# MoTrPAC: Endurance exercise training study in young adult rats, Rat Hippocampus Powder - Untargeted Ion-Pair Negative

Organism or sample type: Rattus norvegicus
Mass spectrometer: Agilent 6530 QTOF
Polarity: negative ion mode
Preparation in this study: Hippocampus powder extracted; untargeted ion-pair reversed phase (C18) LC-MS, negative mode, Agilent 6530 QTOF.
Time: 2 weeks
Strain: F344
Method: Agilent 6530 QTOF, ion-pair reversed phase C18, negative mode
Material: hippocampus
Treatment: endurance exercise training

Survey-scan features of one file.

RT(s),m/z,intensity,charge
1020,614.251,2.9e3,1
1020,359.295,2.4e3,-
1020,426.279,1.8e3,-
1020,432.226,1.2e3,-
1020,851.542,1.1e3,-
1020,534.452,1.0e3,-
1020,957.555,1.0e3,-
1021,535.223,4.1e3,-
1021,1011.856,4.0e3,1
1021,649.526,3.7e3,1
1021,425.276,3.4e3,-
1021,756.499,3.1e3,1
1021,617.226,2.4e3,-
1021,753.527,2.0e3,-
1021,620.201,1.9e3,-
1021,611.278,1.9e3,-
1021,465.176,1.8e3,-
1021,639.399,1.4e3,1
1021,702.202,1.2e3,-
1021,754.519,1.2e3,-
1021,759.476,1.2e3,-
1021,705.178,1.1e3,-
1021,592.256,1.1e3,-
1022,529.274,4.3e3,1
1022,613.560,4.0e3,1
1022,429.255,1.8e3,-
1022,467.170,1.4e3,-
1022,731.536,1.3e3,1
1022,977.773,1.2e3,-
1022,513.231,1.1e3,-
1022,935.558,1.1e3,-
1023,1029.874,4.0e3,1
1023,652.503,2.8e3,1
1023,538.198,1.7e3,-
1023,734.506,1.5e3,1
1023,699.230,1.2e3,-
1023,859.530,1.1e3,-
1024,431.226,2.1e3,-
1024,889.521,1.9e3,1
1024,507.280,1.8e3,-
